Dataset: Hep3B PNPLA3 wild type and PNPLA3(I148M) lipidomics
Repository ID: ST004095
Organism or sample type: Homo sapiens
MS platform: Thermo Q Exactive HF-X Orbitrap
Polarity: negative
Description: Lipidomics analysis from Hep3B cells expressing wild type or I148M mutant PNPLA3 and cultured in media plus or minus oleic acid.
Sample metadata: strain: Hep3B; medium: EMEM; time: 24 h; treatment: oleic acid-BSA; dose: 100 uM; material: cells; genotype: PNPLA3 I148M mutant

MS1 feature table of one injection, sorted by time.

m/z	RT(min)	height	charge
522.3929	8.68	4.3e4	-
869.5340	8.71	2.2e5	1
901.5450	8.71	6.8e4	1
296.8931	8.73	4.7e4	-
348.9540	8.74	6.1e4	-
666.4508	8.76	1.5e5	1
212.9104	8.77	2.7e5	-
222.8778	8.77	2.6e5	-
219.8782	8.77	1.5e5	-
220.8771	8.77	1.5e5	-
216.8792	8.77	1.4e5	-
233.9302	8.77	1.3e5	-
224.8799	8.77	1.1e5	-
218.8776	8.77	1.1e5	-
221.8784	8.77	8.8e4	-
232.9308	8.77	5.4e4	-
202.9391	8.77	5.1e4	-
861.4905	8.77	4.6e4	-
757.5027	8.77	4.2e4	-
816.5659	8.79	1.2e5	1
610.4453	8.79	6.4e4	-
368.9615	8.79	5.6e4	-
204.9398	8.79	5.6e4	-
297.0590	8.79	5.2e4	-
1134.6410	8.79	4.4e4	-
1020.6473	8.79	4.1e4	-
744.4895	8.79	3.7e4	-
734.4759	8.80	1.7e5	1
824.5351	8.80	1.1e5	-
719.5771	8.80	9.3e4	-
455.4105	8.80	3.7e4	-
248.9727	8.81	2.1e5	-
691.5554	8.81	5.8e4	-
842.5556	8.81	5.1e4	-
286.0269	8.81	3.8e4	-
430.0688	8.83	6.7e4	-
401.0826	8.83	4.1e4	-
271.0159	8.84	3.4e5	-
718.5745	8.84	2.0e5	-
815.5615	8.84	1.8e5	-
773.5164	8.84	6.7e4	-
280.9831	8.84	5.2e4	-
467.4470	8.84	4.1e4	-
823.5324	8.86	3.2e5	-
719.4886	8.86	2.0e5	-
298.9571	8.86	3.7e4	-
717.4726	8.88	5.2e4	-
794.5556	8.89	6.1e4	-
214.5033	8.91	2.1e5	-
720.4908	8.91	1.1e5	-
1085.4516	8.91	9.5e4	-
682.6183	8.91	6.9e4	-
749.6024	8.92	3.1e5	1
293.1758	8.92	3.0e5	1
407.1684	8.92	1.6e5	-
742.6320	8.92	1.4e5	1
297.1528	8.92	1.3e5	-
743.4862	8.92	1.3e5	1
819.9642	8.92	1.2e5	1
819.0954	8.92	9.6e4	3
826.3997	8.92	9.6e4	-
1024.4834	8.92	8.4e4	-
204.8846	8.92	7.4e4	-
720.4977	8.92	7.3e4	-
812.7226	8.92	7.1e4	-
302.8332	8.92	5.1e4	-
326.1875	8.92	4.3e4	-
787.5225	8.93	2.7e5	-
473.2823	8.93	2.0e5	1
839.6188	8.93	2.0e5	1
829.5924	8.93	1.7e5	1
339.1998	8.93	1.6e5	-
481.3320	8.93	1.4e5	-
904.6005	8.93	1.4e5	1
1640.0427	8.93	1.3e5	1
1091.4675	8.93	1.2e5	-
302.8283	8.93	8.6e4	-
204.8796	8.93	8.3e4	-
737.5803	8.93	7.9e4	-
903.4802	8.93	6.7e4	-
315.2539	8.93	5.1e4	-
681.6152	8.95	1.7e5	-
949.4749	8.95	1.5e5	1
552.4632	8.95	1.2e5	-
1017.4641	8.95	1.1e5	-
895.5500	8.95	1.1e5	-
743.5950	8.95	1.1e5	-
727.5999	8.95	1.0e5	-
821.5711	8.95	9.1e4	-
221.1544	8.95	8.8e4	-
236.1052	8.95	7.0e4	-
1257.7301	8.95	6.7e4	1
1023.4796	8.97	1.6e5	-
214.5000	8.97	1.3e5	-
1494.0527	8.97	9.6e4	1
715.6127	8.97	6.1e4	-
856.5122	8.97	5.3e4	-
620.4507	8.98	2.3e5	1
211.0970	8.98	5.1e4	-
788.5253	8.99	1.4e5	-
230.9314	8.99	6.5e4	-
791.6131	8.99	4.9e4	-
215.1285	8.99	4.0e4	-
233.9303	9.01	1.1e5	-
221.8784	9.01	8.1e4	-
218.8775	9.01	6.0e4	-
232.9306	9.01	5.1e4	-
1067.6559	9.03	8.1e4	-
264.9344	9.03	7.4e4	-
917.4810	9.03	4.0e4	-
1354.7838	9.04	9.3e4	1
923.4971	9.04	6.5e4	-
631.4822	9.04	4.3e4	-
368.9613	9.06	4.9e4	-
452.9225	9.06	4.6e4	-
203.0597	9.06	4.3e4	-
520.9102	9.07	5.2e4	-
718.5746	9.09	1.2e5	-
857.5210	9.09	1.1e5	1
815.5609	9.09	7.4e4	1
804.5181	9.10	6.2e4	1
813.4939	9.10	5.0e4	-
229.9056	9.10	4.6e4	-
806.4976	9.12	1.4e5	1
760.4898	9.12	6.8e4	-
869.5194	9.14	1.5e5	1
297.0591	9.14	4.0e4	-
792.5395	9.15	5.6e4	-
820.5678	9.17	5.8e4	-
234.9291	9.17	3.9e4	-
701.5842	9.18	2.7e5	-
750.6057	9.18	8.9e4	-
1151.7055	9.18	8.7e4	1
1017.5003	9.18	6.6e4	-
313.2385	9.18	5.6e4	-
691.5556	9.18	4.5e4	-
859.5324	9.18	4.0e4	1
845.5340	9.20	3.2e5	1
949.5115	9.20	1.1e5	-
280.9830	9.20	6.1e4	-
486.9968	9.20	5.3e4	-
681.6151	9.20	4.7e4	-
727.6482	9.20	4.5e4	-
735.5193	9.20	3.9e4	-
793.5421	9.20	3.5e4	-
842.5547	9.21	9.4e4	1
745.9245	9.21	5.3e4	-
943.4957	9.23	7.5e4	1
1446.0998	9.23	6.5e4	1
1011.4825	9.23	5.3e4	1
1079.4710	9.23	5.2e4	1
762.5410	9.23	4.3e4	-
329.2333	9.23	4.0e4	-
1085.4871	9.23	4.0e4	-
790.4850	9.23	4.0e4	-
795.5875	9.24	2.9e5	1
749.6008	9.24	1.9e5	-
875.5082	9.24	9.3e4	1
775.6187	9.24	7.7e4	-
716.5319	9.24	7.3e4	-
863.5052	9.24	7.2e4	-
242.9944	9.24	5.3e4	-
745.1886	9.24	5.2e4	-
950.5150	9.24	4.8e4	-
739.6532	9.24	4.4e4	-
769.5057	9.26	1.3e5	1
815.5608	9.27	5.5e4	-
749.5634	9.27	4.4e4	-
657.4991	9.29	1.5e5	1
778.5151	9.30	3.2e5	1
719.5730	9.30	4.6e4	-
229.1442	9.30	3.6e4	-
559.4007	9.32	8.4e4	-
359.0708	9.32	4.8e4	-
229.9055	9.32	4.2e4	-
898.5606	9.33	1.7e5	1
810.5315	9.33	9.5e4	1
314.1122	9.33	5.6e4	-
745.4918	9.35	5.3e4	-
387.1029	9.35	4.1e4	-
889.5217	9.35	3.8e4	-
212.9645	9.37	4.9e4	-
430.0691	9.37	4.9e4	-
831.5033	9.37	4.0e4	-
368.9616	9.38	4.3e4	-
1287.7426	9.40	8.6e4	1
916.5323	9.40	6.2e4	-
520.9102	9.41	5.1e4	-
514.8933	9.41	3.8e4	-
901.4768	9.41	3.8e4	-
907.4919	9.41	3.7e4	-
804.5191	9.42	3.2e5	1
1086.6804	9.42	1.5e5	1
839.5057	9.42	1.1e5	1
940.5669	9.42	8.2e4	1
783.5868	9.42	5.5e4	-
794.5561	9.42	4.9e4	-
810.5067	9.44	7.9e4	-
294.9509	9.44	4.7e4	-
771.5662	9.47	2.2e5	1
918.5472	9.47	6.3e4	-
446.9056	9.47	4.6e4	-
847.5450	9.47	4.3e4	-
688.4929	9.49	1.1e5	1
660.4616	9.49	1.0e5	-
754.5031	9.49	9.6e4	1
836.5454	9.49	8.6e4	1
742.5476	9.49	8.4e4	1
917.5369	9.49	3.7e4	-
226.9655	9.50	4.5e4	-
227.9815	9.50	3.5e4	-
884.4890	9.52	5.4e4	1
1043.5086	9.54	5.3e4	1
250.9645	9.54	4.4e4	-
1080.6692	9.54	3.8e4	-
816.5016	9.55	1.4e5	1
975.5232	9.55	1.2e5	1
1019.2218	9.55	4.1e4	-
828.4804	9.56	7.3e4	1
608.4516	9.56	5.1e4	-
706.4673	9.58	7.6e4	1
721.5507	9.61	3.2e5	1
710.4772	9.61	2.8e5	1
564.4035	9.61	1.6e5	1
869.5196	9.61	1.5e5	1
666.4928	9.61	6.8e4	-
818.5558	9.61	6.4e4	-
733.5028	9.61	5.0e4	1
661.4649	9.61	3.8e4	-
210.9687	9.63	4.8e4	-
297.2434	9.64	3.7e4	-
874.5607	9.67	2.4e5	1
401.0826	9.67	4.8e4	-
911.5080	9.69	4.1e4	-
758.5345	9.69	4.0e4	-
951.2352	9.70	4.7e4	-
595.3255	9.70	4.4e4	-
1020.2217	9.70	4.3e4	-
854.4959	9.72	1.1e5	1
901.5052	9.72	6.0e4	-
203.0597	9.72	5.3e4	-
227.0921	9.72	5.2e4	-
271.2280	9.72	3.8e4	-
952.2348	9.73	6.6e4	-
295.2278	9.73	4.6e4	-
842.6314	9.73	3.8e4	-
408.1715	9.73	3.6e4	-
780.5182	9.75	2.0e5	1
573.4163	9.75	1.4e5	-
728.6035	9.75	5.5e4	-
777.5390	9.76	2.1e5	-
765.5764	9.76	1.8e5	-
786.5070	9.78	3.4e5	1
1339.7349	9.78	2.5e5	1
1225.7401	9.78	1.9e5	1
993.4932	9.78	1.6e5	-
1061.4804	9.78	7.9e4	-
1038.6583	9.78	6.9e4	-
232.9308	9.78	4.7e4	-
239.1286	9.78	4.7e4	-
842.5168	9.79	2.4e5	1
693.4717	9.79	1.3e5	-
771.5708	9.79	1.2e5	-
715.5122	9.79	8.3e4	-
827.5553	9.81	1.1e5	-
766.5805	9.81	7.2e4	-
239.0921	9.81	6.8e4	-
863.5085	9.81	6.0e4	-
269.2122	9.81	5.1e4	-
686.4770	9.82	2.7e5	1
820.5193	9.82	1.3e5	-
910.5040	9.82	9.2e4	-
714.5084	9.84	2.2e5	-
900.5762	9.84	1.0e5	-
794.5570	9.84	9.6e4	-
210.8835	9.85	7.6e4	-
819.5192	9.87	2.0e5	-
702.5872	9.87	1.5e5	-
727.5999	9.87	1.3e5	1
1613.0633	9.87	1.3e5	1
968.5080	9.87	1.2e5	-
935.5486	9.87	1.0e5	-
236.1051	9.87	9.6e4	-
681.6155	9.87	9.4e4	-
730.6190	9.87	6.1e4	-
763.6038	9.88	3.3e5	1
214.5025	9.88	2.7e5	-
299.9190	9.88	2.4e5	-
884.4370	9.88	2.3e5	-
481.3323	9.88	2.2e5	-
1790.0565	9.88	1.9e5	1
743.5949	9.88	1.7e5	-
1572.0845	9.88	1.4e5	1
876.9194	9.88	1.3e5	-
220.8832	9.88	1.2e5	-
892.2575	9.88	1.1e5	-
1858.0381	9.88	8.1e4	-
302.8287	9.88	7.7e4	-
815.5630	9.88	7.4e4	-
997.5167	9.88	7.2e4	-
645.4983	9.88	7.0e4	-
859.5871	9.90	3.4e5	1
891.2371	9.90	2.2e5	-
875.9315	9.90	2.2e5	-
884.0231	9.90	2.1e5	1
1081.4781	9.90	1.8e5	1
883.0717	9.90	1.6e5	-
764.5236	9.90	1.4e5	-
397.3686	9.90	1.4e5	-
220.8894	9.90	9.9e4	-
1149.4667	9.90	9.8e4	-
1155.4828	9.90	9.7e4	-
483.4418	9.90	9.6e4	-
221.1346	9.90	9.2e4	-
1035.4800	9.90	7.7e4	-
313.2384	9.90	6.9e4	-
221.1399	9.90	6.9e4	-
1087.4946	9.91	2.2e5	1
473.2824	9.91	1.7e5	-
839.6188	9.91	1.4e5	-
846.5292	9.91	1.4e5	-
967.4952	9.91	1.0e5	-
829.5920	9.91	9.6e4	-
772.5179	9.93	1.0e5	-
455.4105	9.93	9.8e4	-
242.9943	9.94	7.0e4	-
806.4973	9.94	6.3e4	-
836.5427	9.96	1.6e5	1
756.5199	9.96	7.2e4	-
664.4780	9.96	7.0e4	-
910.5047	9.96	5.8e4	-
718.4823	9.97	2.7e5	-
271.0159	9.97	2.1e5	-
763.5619	9.97	2.0e5	1
344.9790	9.97	7.2e4	-
787.5111	9.99	8.5e4	1
869.5328	9.99	6.7e4	1
875.5642	9.99	4.0e4	-
1297.7627	10.02	1.5e5	1
384.9351	10.02	9.3e4	-
378.9183	10.02	4.6e4	-
359.0708	10.02	3.6e4	-
712.4926	10.03	3.4e5	1
249.9779	10.03	3.0e5	-
329.0325	10.03	9.7e4	-
221.8785	10.03	9.5e4	-
224.8799	10.03	9.2e4	-
314.1123	10.03	4.9e4	-
486.9965	10.03	4.1e4	-
687.5442	10.03	4.1e4	-
804.5752	10.03	4.1e4	-
228.9054	10.05	1.2e5	-
868.5322	10.05	1.1e5	-
529.3897	10.05	8.3e4	-
684.5029	10.05	4.2e4	-
664.4202	10.05	3.6e4	-
830.4957	10.06	1.6e5	1
862.5570	10.06	1.5e5	1
898.4827	10.06	7.6e4	1
227.0922	10.06	6.4e4	-
1110.6941	10.06	6.2e4	1
1299.7689	10.06	6.0e4	-
848.4670	10.06	5.2e4	-
722.4977	10.06	4.7e4	-
297.2435	10.06	4.2e4	-
785.5345	10.08	1.4e5	1
927.5238	10.08	1.2e5	1
730.5482	10.08	9.3e4	1
780.4798	10.08	6.9e4	1
892.4670	10.08	5.4e4	-
876.5012	10.08	5.0e4	-
229.1442	10.08	3.8e4	-
740.5242	10.09	7.0e4	-
236.9298	10.09	6.3e4	-
936.5198	10.09	4.5e4	-
629.4431	10.09	3.9e4	-
769.5040	10.11	1.6e5	1
269.2123	10.11	4.2e4	-
230.9312	10.11	3.8e4	-
232.9863	10.12	7.9e4	-
845.5199	10.12	5.2e4	-
407.1686	10.14	1.3e5	-
1109.6950	10.14	1.2e5	-
807.5023	10.14	8.1e4	-
1272.6275	10.14	7.3e4	1
879.5801	10.14	6.7e4	-
1028.5073	10.14	4.7e4	-
426.4034	10.14	4.7e4	-
499.4353	10.14	4.3e4	-
440.4192	10.14	3.9e4	-
1058.6406	10.15	1.5e5	1
744.4976	10.15	8.3e4	-
1152.6247	10.15	7.9e4	1
595.3256	10.15	6.6e4	-
1288.5961	10.15	4.4e4	-
210.9686	10.15	4.0e4	-
482.4661	10.15	3.8e4	-
681.6149	10.15	3.6e4	-
1204.6425	10.17	1.7e5	1
1063.6904	10.17	7.9e4	-
